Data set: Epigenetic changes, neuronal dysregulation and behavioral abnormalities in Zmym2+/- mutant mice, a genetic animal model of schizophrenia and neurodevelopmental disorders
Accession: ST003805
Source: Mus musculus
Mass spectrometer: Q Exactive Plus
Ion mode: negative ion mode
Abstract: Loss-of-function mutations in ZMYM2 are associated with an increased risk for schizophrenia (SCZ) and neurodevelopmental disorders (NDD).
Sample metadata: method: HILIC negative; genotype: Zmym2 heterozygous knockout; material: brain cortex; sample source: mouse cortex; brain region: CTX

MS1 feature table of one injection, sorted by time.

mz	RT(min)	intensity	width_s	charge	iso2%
123.012	1.59	2.2e5	6	-	-
123.056	1.61	2.4e5	9	1	-
95.997	1.61	2.8e5	4	-	-
75.009	1.62	1.7e5	6	-	-
131.035	1.63	3.0e5	13	-	-
147.030	1.63	1.0e6	9	1	-
85.030	1.63	6.8e5	2	-	-
255.089	1.63	1.8e5	14	-	-
76.970	1.63	1.4e6	2	-	-
129.019	1.63	5.1e5	5	-	-
71.014	1.64	1.4e6	8	-	-
149.046	1.64	3.5e5	12	-	-
90.986	1.64	5.6e5	8	-	-
73.030	1.65	3.3e5	2	-	-
76.970	1.65	1.3e6	1	-	-
98.025	1.66	1.2e5	18	-	-
75.009	1.66	2.2e5	6	-	-
117.056	1.67	2.4e5	16	-	-
153.039	1.67	1.7e5	2	-	-
140.035	1.68	1.2e6	4	-	-
148.063	1.68	1.7e5	12	-	-
256.060	1.68	3.3e5	27	-	-
87.045	1.68	1.3e5	15	-	-
163.061	1.69	1.1e6	11	1	-
97.988	1.69	8.4e5	4	-	-
94.981	1.69	6.1e5	9	-	-
223.028	1.69	2.8e5	6	-	-
283.079	1.69	1.6e5	13	-	-
165.077	1.69	1.2e6	15	-	-
147.066	1.69	2.2e5	11	-	-
137.036	1.69	2.1e5	8	-	-
233.078	1.69	1.1e5	12	-	-
101.024	1.70	1.1e6	7	-	-
73.030	1.70	3.6e5	2	-	-
223.083	1.70	3.0e5	11	1	-
82.030	1.70	7.3e5	4	-	-
129.061	1.70	1.3e5	5	-	-
122.025	1.71	3.5e5	4	-	-
122.025	1.72	4.4e5	1	-	-
95.997	1.72	2.7e5	4	-	-
143.046	1.72	2.6e5	16	-	-
76.970	1.73	1.3e6	2	-	-
123.012	1.73	2.9e5	9	-	-
101.024	1.73	1.1e6	3	-	-
266.090	1.73	3.2e5	9	-	-
123.056	1.73	2.6e5	7	-	-
94.030	1.73	1.6e5	3	-	-
134.047	1.73	1.4e6	11	-	-
73.030	1.73	3.6e5	2	-	-
114.056	1.74	1.3e5	20	-	-
97.988	1.75	8.3e5	3	1	-
95.997	1.75	3.2e5	2	-	-
82.030	1.75	1.1e6	3	-	-
130.087	1.75	1.4e5	62	-	-
96.045	1.76	1.6e5	6	-	-
220.083	1.76	1.2e5	15	-	-
94.981	1.76	5.2e5	2	-	-
580.363	1.77	1.1e6	38	-	-
582.379	1.77	6.0e5	37	-	-
280.043	1.77	5.1e5	11	-	-
480.310	1.77	4.9e5	39	-	-
626.349	1.77	3.0e5	36	-	-
381.007	1.77	2.5e5	12	-	-
557.322	1.77	1.3e5	7	-	-
395.023	1.77	1.1e5	10	-	-
122.025	1.77	6.4e5	2	-	-
488.136	1.77	2.6e5	7	-	-
223.102	1.77	1.9e5	16	-	-
87.009	1.77	1.2e5	32	-	-
124.040	1.78	4.6e5	4	-	-
95.997	1.78	3.3e5	3	-	-
307.062	1.78	2.4e5	12	-	-
96.046	1.78	2.0e5	8	-	-
603.351	1.78	1.4e5	15	-	-
281.036	1.78	1.3e6	11	-	-
487.132	1.78	1.3e6	7	-	-
76.970	1.78	1.2e6	3	-	-
555.351	1.78	9.5e5	40	-	-
244.060	1.78	7.0e5	11	-	-
325.066	1.78	6.8e5	9	-	-
108.046	1.78	4.7e5	12	-	-
73.029	1.78	3.6e5	4	-	-
243.428	1.78	3.4e5	11	-	-
123.012	1.78	2.6e5	9	-	-
123.056	1.78	2.5e5	3	-	-
347.048	1.78	2.4e5	10	-	-
147.067	1.78	1.7e5	5	-	-
116.929	1.78	1.4e5	31	-	-
101.024	1.79	9.9e5	2	-	-
100.934	1.79	3.6e5	27	-	-
94.030	1.79	2.0e5	9	-	-
75.009	1.79	1.9e5	4	-	-
509.114	1.79	1.6e5	4	-	-
243.435	1.79	1.3e5	11	-	-
182.046	1.79	7.3e5	11	-	-
242.694	1.79	4.7e5	11	1	-
124.040	1.80	4.2e5	4	-	-
117.019	1.80	4.2e5	11	-	-
328.040	1.80	2.0e5	8	-	-
506.325	1.80	1.5e5	14	-	-
481.313	1.80	1.5e5	5	-	-
581.367	1.80	3.7e5	39	-	-
602.347	1.80	3.6e5	36	-	-
122.976	1.80	1.6e5	7	-	-
75.009	1.80	1.6e5	1	-	-
556.354	1.80	2.3e5	11	-	-
303.030	1.80	2.1e5	11	-	-
164.036	1.80	2.1e5	11	-	-
282.039	1.80	1.6e5	3	-	-
119.035	1.81	5.8e5	18	-	-
132.030	1.81	2.1e5	9	-	-
120.046	1.81	1.7e5	9	-	-
243.086	1.81	1.4e5	2	-	-
76.970	1.81	1.3e6	2	-	-
101.024	1.81	1.0e6	1	-	-
73.029	1.81	3.7e5	3	-	-
130.944	1.81	2.5e5	9	-	-
111.028	1.82	8.6e5	11	1	-
97.988	1.82	8.1e5	3	-	-
138.056	1.82	3.3e5	11	-	-
123.056	1.82	2.7e5	5	-	-
583.382	1.82	2.1e5	22	-	-
243.038	1.82	1.2e5	6	-	-
138.020	1.82	1.2e5	7	-	-
303.084	1.82	1.1e5	9	-	-
200.066	1.82	1.2e5	5	-	-
152.065	1.83	3.0e5	16	-	-
246.070	1.83	1.8e5	10	-	-
226.083	1.83	1.4e5	11	-	-
200.047	1.83	1.5e5	8	-	-
130.944	1.84	2.2e5	6	-	-
142.051	1.84	1.1e5	14	-	-
129.019	1.84	2.0e5	14	-	-
112.986	1.84	1.4e5	7	-	-
101.024	1.84	1.1e6	2	-	-
76.970	1.84	1.1e6	1	-	-
100.040	1.84	2.3e5	22	-	-
126.056	1.84	2.0e5	10	-	-
94.981	1.85	5.1e5	2	-	-
73.029	1.86	3.7e5	2	-	-
133.051	1.86	1.3e5	14	-	-
76.970	1.87	1.3e6	3	-	-
97.988	1.87	9.0e5	2	-	-
143.046	1.87	2.0e5	2	-	-
75.009	1.87	1.9e5	3	-	-
409.237	1.87	1.2e5	4	-	-
85.030	1.88	4.3e5	4	-	-
153.039	1.90	2.2e5	2	-	-
71.014	1.91	9.9e5	6	-	-
94.981	1.91	5.0e5	3	-	-
127.015	1.91	1.2e5	17	-	-
258.056	1.91	1.2e5	27	-	-
89.024	1.91	1.2e6	2	-	-
97.988	1.92	9.3e5	3	-	-
85.030	1.92	4.9e5	2	-	-
73.029	1.93	3.5e5	1	1	-
257.047	1.93	1.1e5	17	-	-
123.057	1.94	2.5e5	7	-	-
71.014	1.94	1.0e6	4	-	-
75.009	1.94	1.7e5	2	-	-
161.046	1.96	1.2e5	7	-	-
85.030	1.97	4.7e5	1	1	-
123.012	1.97	2.9e5	3	-	-
108.996	1.97	1.2e6	2	-	-
111.020	1.97	6.4e5	2	-	-
99.006	1.98	1.5e5	25	-	-
254.961	1.98	1.5e5	32	-	-
276.943	1.98	1.2e5	14	-	-
113.022	1.98	1.1e5	12	-	-
119.947	1.98	1.4e5	14	-	-
97.988	1.98	9.3e5	2	-	-
158.912	1.98	7.2e5	74	-	-
85.030	1.98	5.4e5	3	-	-
123.012	1.98	3.1e5	12	-	-
73.030	1.99	4.2e5	13	1	-
77.970	1.99	1.1e5	6	-	-
182.012	1.99	1.1e5	4	-	-
131.035	1.99	1.6e5	8	-	-
118.993	2.00	2.4e5	73	-	-
95.014	2.01	1.1e5	12	-	-
71.014	2.01	1.0e6	8	-	-
200.990	2.01	9.3e5	51	-	-
97.988	2.01	9.1e5	4	-	-
146.966	2.01	7.7e5	25	-	-
149.995	2.01	1.7e5	106	-	-
75.009	2.01	1.4e5	6	-	-
116.973	2.01	1.3e5	17	-	-
108.996	2.02	9.5e5	2	-	-
90.986	2.02	5.2e5	2	-	-
95.997	2.02	3.2e5	2	-	-
100.934	2.02	2.9e5	20	-	-
163.061	2.03	6.0e5	14	-	-
131.035	2.03	2.1e5	4	-	-
109.041	2.03	2.0e5	4	-	-
182.012	2.03	1.1e5	2	-	-
181.063	2.03	1.1e5	3	-	-
143.992	2.05	1.1e5	16	-	-
257.089	2.05	2.3e5	9	-	-
182.075	2.05	1.1e6	14	-	-
136.937	2.05	1.3e5	20	-	-
108.996	2.06	1.1e6	1	-	-
90.986	2.06	6.1e5	2	-	-
125.047	2.06	3.3e5	2	-	-
124.995	2.06	1.1e5	14	-	-
217.049	2.07	1.4e5	12	-	-
305.082	2.07	2.4e5	5	1	-
272.062	2.08	1.5e5	11	-	-
253.093	2.08	3.0e5	17	-	-
95.997	2.08	3.0e5	3	-	-
183.076	2.08	2.1e5	14	-	-
245.044	2.09	3.1e5	12	-	-
131.035	2.10	2.7e5	2	-	-
75.009	2.10	1.4e5	5	-	-
97.029	2.10	1.3e5	16	-	-
115.040	2.11	1.2e5	14	-	-
119.035	2.11	6.6e5	22	-	-
123.057	2.11	2.5e5	4	-	-
158.912	2.12	7.1e5	6	-	-
247.041	2.12	1.1e5	11	-	-
209.067	2.12	3.8e5	19	-	-
151.040	2.12	3.5e5	8	-	-
95.997	2.12	3.2e5	2	1	-
130.087	2.14	1.4e5	20	-	-
76.970	2.15	1.3e6	2	-	-
71.014	2.15	1.1e6	3	-	-
346.064	2.15	1.9e5	11	-	-
134.047	2.15	5.9e5	2	-	-
114.031	2.15	1.1e5	2	-	-
122.976	2.15	1.6e5	22	-	-
108.996	2.16	7.4e5	3	-	-
109.041	2.16	9.0e5	4	-	-
91.030	2.16	1.4e5	5	-	-
118.981	2.16	1.2e5	14	-	-
324.082	2.16	1.1e5	12	-	-
182.013	2.16	1.1e5	9	-	-
97.004	2.17	2.0e5	2	-	-
110.036	2.18	2.7e5	11	-	-
123.056	2.18	2.3e5	2	-	-
226.063	2.18	2.0e5	4	-	-
149.995	2.18	1.5e5	4	-	-
152.047	2.19	2.7e5	8	-	-
170.960	2.19	2.0e5	28	-	-
95.014	2.19	1.1e5	6	-	-
76.970	2.19	1.4e6	2	-	-
141.017	2.19	1.3e6	50	-	-
97.988	2.19	1.0e6	3	-	-
97.004	2.19	3.2e5	1	-	-
91.030	2.19	1.3e5	1	-	-
215.033	2.19	2.8e5	15	1	38
75.009	2.19	1.4e5	7	-	-
113.024	2.20	9.0e5	29	-	-
95.997	2.20	3.8e5	6	-	-
81.046	2.20	1.3e5	9	-	-
71.014	2.21	9.7e5	5	-	-
114.031	2.21	4.1e5	3	-	-
179.056	2.21	3.6e5	17	1	-
123.056	2.21	2.5e5	9	-	-
157.037	2.21	1.3e6	7	1	-
97.988	2.21	9.9e5	2	-	-
239.078	2.21	5.7e5	12	-	-
97.004	2.21	4.0e5	2	-	-
131.035	2.21	3.5e5	7	-	-
158.912	2.22	7.3e5	6	-	-
143.035	2.22	2.5e5	24	-	-
91.030	2.22	1.2e5	3	-	-
71.014	2.22	8.9e5	1	-	-
161.046	2.22	1.4e5	21	-	-
121.030	2.22	1.3e5	4	-	-
149.046	2.23	7.8e5	13	-	-
221.067	2.23	1.8e5	11	-	-
155.010	2.24	1.2e6	108	-	-
71.014	2.24	8.2e5	1	-	-
83.014	2.25	1.3e5	7	-	-
135.044	2.25	1.3e5	7	-	-
303.077	2.25	1.1e5	11	1	-
152.047	2.25	2.3e5	3	-	-
131.035	2.26	3.6e5	4	1	-
122.976	2.26	1.8e5	17	-	-
127.015	2.26	1.2e5	29	-	-
302.073	2.26	1.1e6	12	-	-
97.988	2.26	1.1e6	3	-	-
76.970	2.26	1.4e6	4	-	-
275.054	2.26	5.6e5	13	-	-
277.051	2.26	2.0e5	12	-	-
75.009	2.26	1.3e5	11	-	-
95.997	2.27	3.6e5	1	-	-
182.012	2.28	1.2e5	9	-	-
71.014	2.29	8.3e5	2	-	-
136.937	2.29	1.3e5	1	-	-
76.970	2.31	1.3e6	3	-	-
155.010	2.31	1.2e6	7	-	-
158.912	2.31	7.8e5	9	-	-
123.012	2.31	1.4e5	2	-	-
97.988	2.32	1.1e6	3	-	-
94.981	2.32	7.3e5	28	-	-
182.029	2.32	1.3e5	44	-	-
123.012	2.33	1.5e5	3	-	-
97.988	2.33	1.0e6	1	-	-
95.997	2.33	3.7e5	2	-	-
170.960	2.33	1.8e5	6	-	-
182.013	2.34	1.2e5	14	-	-
97.988	2.34	1.1e6	2	-	-
445.132	2.35	1.1e5	9	-	-
153.031	2.36	1.0e6	8	-	-
173.958	2.36	7.4e5	30	-	-
292.892	2.36	2.1e5	31	-	-
97.988	2.36	1.1e6	3	-	-
130.087	2.37	1.4e5	10	-	-
169.963	2.37	3.1e5	43	-	-
158.912	2.38	7.5e5	6	-	-
136.937	2.39	1.5e5	6	-	-
94.981	2.40	8.2e5	1	-	-
108.996	2.40	7.9e5	10	-	-
155.010	2.41	1.2e6	3	-	-
98.025	2.41	1.2e5	5	-	-
101.024	2.42	3.8e5	8	-	-
94.981	2.42	7.3e5	4	-	-
95.997	2.42	3.0e5	2	-	-
305.082	2.42	2.2e5	6	-	-
175.035	2.42	1.2e5	4	-	-
100.934	2.43	2.3e5	7	-	-
127.015	2.43	1.1e5	10	-	-
130.087	2.43	3.1e5	3	-	-
202.054	2.44	1.4e5	43	-	-
267.036	2.44	1.8e5	45	-	-
111.009	2.44	1.2e5	6	-	-
121.030	2.44	6.5e5	6	-	-
115.921	2.44	1.5e5	19	-	-
129.019	2.45	2.3e5	4	-	-
123.012	2.46	1.6e5	8	-	-
175.051	2.46	1.1e5	18	-	-
293.176	2.47	6.4e5	7	1	-
208.073	2.47	3.7e5	48	-	-
76.970	2.48	1.3e6	2	-	-
193.054	2.48	5.3e5	48	-	-
236.106	2.48	2.5e5	6	1	-
177.047	2.48	1.5e5	42	-	-
221.155	2.48	2.6e5	6	1	-
175.035	2.48	1.3e5	8	-	-
76.970	2.49	1.3e6	3	-	-
746.516	2.49	7.3e5	4	1	29
208.069	2.49	2.3e5	38	-	-
738.511	2.49	1.7e5	4	1	27
235.122	2.49	1.1e5	7	-	-
95.997	2.49	2.8e5	1	-	-
722.516	2.50	3.1e5	4	1	19
299.063	2.50	1.7e5	45	-	-
742.542	2.50	1.5e5	4	1	-
97.988	2.50	8.9e5	4	-	-
73.030	2.50	3.5e5	9	-	-
94.981	2.51	6.9e5	2	-	-
285.047	2.51	7.0e5	38	1	-
170.960	2.51	2.2e5	14	-	-
89.024	2.51	6.2e5	6	-	-
121.030	2.51	3.2e5	3	-	-
716.527	2.51	1.6e5	4	1	19
136.937	2.51	1.4e5	8	-	-
728.563	2.51	1.3e5	4	-	-
253.021	2.52	4.6e5	28	-	-
108.996	2.52	6.9e5	11	-	-
131.091	2.52	3.0e5	2	-	-
182.012	2.52	1.1e5	1	-	-
726.547	2.53	1.8e5	4	1	-
404.105	2.53	1.3e6	4	1	3
377.086	2.53	8.3e5	5	1	28
95.997	2.53	3.5e5	3	-	-
700.532	2.53	2.8e5	3	1	13
302.073	2.53	2.3e5	5	-	-
149.046	2.53	1.4e5	7	-	-
75.009	2.53	1.1e5	2	-	-
97.988	2.54	9.3e5	4	-	-
94.981	2.54	7.4e5	6	-	-
182.013	2.54	1.1e5	7	-	-
155.947	2.54	1.0e6	44	-	-
246.941	2.54	3.1e5	25	-	-
174.962	2.54	1.3e5	25	-	-
234.922	2.54	1.2e5	8	-	-
136.937	2.54	1.7e5	2	-	-
233.924	2.54	1.7e5	9	1	-
174.955	2.55	6.2e5	26	-	-
131.091	2.55	6.1e5	2	-	-
188.971	2.55	3.6e5	45	-	-
75.009	2.55	1.2e5	1	-	-
156.944	2.55	6.3e5	45	-	-
292.892	2.55	3.1e5	7	-	-
232.925	2.56	1.1e6	8	-	-
73.030	2.56	3.0e5	3	-	-
156.952	2.56	1.3e5	25	-	-
173.958	2.57	8.9e5	14	-	-
187.973	2.57	4.8e5	47	-	-
136.937	2.57	1.5e5	4	-	-
146.966	2.57	7.0e5	7	-	-
95.997	2.57	3.4e5	1	-	-
125.024	2.57	1.7e5	2	-	-
131.085	2.59	1.2e5	3	-	-
257.047	2.59	1.2e5	4	-	-
97.029	2.59	1.2e5	3	-	-
130.062	2.59	4.3e5	2	-	-
125.024	2.60	3.9e5	2	-	-
99.009	2.60	3.2e5	2	-	-
